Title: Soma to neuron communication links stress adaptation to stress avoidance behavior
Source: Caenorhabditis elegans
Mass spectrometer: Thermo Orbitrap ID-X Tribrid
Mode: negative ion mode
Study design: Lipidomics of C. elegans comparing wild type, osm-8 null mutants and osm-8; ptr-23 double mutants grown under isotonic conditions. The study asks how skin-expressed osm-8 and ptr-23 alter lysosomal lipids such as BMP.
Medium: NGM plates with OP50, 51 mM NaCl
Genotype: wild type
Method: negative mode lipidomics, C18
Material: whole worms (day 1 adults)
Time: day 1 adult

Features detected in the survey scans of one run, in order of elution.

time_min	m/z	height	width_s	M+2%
9.38	409.2955	4.9e4	43	-
9.41	555.3835	2.2e5	9	-
9.44	824.5434	6.7e4	8	-
9.46	485.4570	3.5e5	8	-
9.46	721.4806	2.0e5	9	-
9.46	834.5277	1.3e5	6	-
9.46	753.5253	6.1e4	8	-
9.49	697.4804	2.7e5	9	-
9.49	309.2797	5.3e4	9	-
9.51	850.5589	4.2e5	11	-
9.51	659.4654	1.5e5	9	-
9.51	599.4461	9.0e4	6	-
9.54	810.5281	1.4e5	11	-
9.54	864.6455	7.7e4	11	-
9.54	699.4799	7.1e4	12	-
9.54	381.3733	5.9e4	59	-
9.56	566.4784	2.6e5	9	-
9.56	791.4857	1.9e5	8	-
9.56	442.3897	1.6e5	9	-
9.56	740.5225	1.3e5	9	-
9.56	554.4784	8.9e4	6	-
9.56	409.3318	5.4e4	100	-
9.59	648.4604	4.4e5	9	-
9.59	366.3373	3.0e5	6	-
9.59	946.5773	2.1e5	21	-
9.61	772.5121	2.8e5	9	50
9.61	301.0926	4.6e4	15	-
9.64	761.5803	2.3e5	9	-
9.64	734.4971	6.7e4	12	-
9.64	525.3792	4.8e4	38	-
9.66	497.3842	4.7e4	17	-
9.69	798.5278	4.8e5	9	17
9.69	764.5434	4.4e5	11	-
9.69	643.5148	3.4e5	8	-
9.69	792.5172	2.3e5	8	-
9.69	761.5132	1.7e5	9	-
9.69	685.4801	1.5e5	11	-
9.69	501.3065	1.0e5	215	-
9.71	736.4909	4.7e5	15	13
9.71	739.5390	1.8e5	9	-
9.71	760.5120	1.3e5	18	-
9.71	884.5620	9.1e4	9	-
9.71	788.5433	6.0e4	9	-
9.71	726.4979	5.5e4	6	-
9.74	816.5530	1.2e5	9	-
9.74	934.5774	9.1e4	9	-
9.74	795.5175	6.5e4	6	-
9.74	381.3006	5.0e4	73	-
9.77	376.1689	5.0e4	55	-
9.79	735.4962	2.7e5	9	-
9.82	752.5225	4.4e5	9	-
9.82	764.5227	3.6e5	9	-
9.82	878.5901	2.4e5	9	-
9.82	922.5775	1.4e5	11	-
9.82	311.1134	5.3e4	56	-
9.82	339.2172	5.3e4	64	-
9.84	755.4855	7.8e4	8	-
9.84	559.2755	5.1e4	24	-
9.84	794.4963	4.9e4	15	-
9.87	700.3232	1.4e5	14	-
9.87	431.2645	6.9e4	100	-
9.87	411.2019	5.8e4	244	-
9.87	300.1531	5.6e4	204	-
9.89	972.5926	1.4e5	12	-
9.89	872.5403	9.4e4	6	-
9.89	681.4732	6.5e4	6	-
9.89	876.5741	6.1e4	21	-
9.89	388.2053	5.3e4	97	-
9.89	289.9925	4.5e4	26	-
9.92	643.5148	3.3e5	8	-
9.92	739.4783	1.2e5	8	-
9.94	740.5227	1.0e5	9	-
9.94	792.5177	5.1e4	6	-
9.94	393.2125	4.5e4	29	-
9.97	365.2670	7.2e4	17	-
9.97	897.5470	7.0e4	6	-
9.97	314.0097	5.4e4	78	-
9.99	686.4750	2.3e5	11	-
9.99	788.5223	2.2e5	11	-
9.99	258.1061	5.3e4	105	-
9.99	577.3226	4.6e4	24	-
10.02	347.2070	8.1e4	286	-
10.02	469.2438	5.3e4	21	-
10.02	513.2699	5.1e4	41	-
10.04	766.5380	4.1e5	15	16
10.04	750.5067	2.1e5	11	-
10.04	723.4960	2.0e5	15	-
10.04	401.1812	1.5e5	149	-
10.04	761.5798	1.5e5	8	-
10.04	311.1498	1.0e5	216	-
10.04	810.5278	9.5e4	6	-
10.04	884.5615	7.7e4	6	-
10.04	415.3060	4.8e4	24	-
10.07	818.4940	1.6e5	8	-
10.07	733.5015	1.5e5	9	-
10.07	1480.0366	1.0e5	6	-
10.07	501.2700	8.7e4	105	-
10.07	591.3383	6.9e4	167	-
10.07	305.1239	5.7e4	43	-
10.07	261.1705	5.5e4	33	-
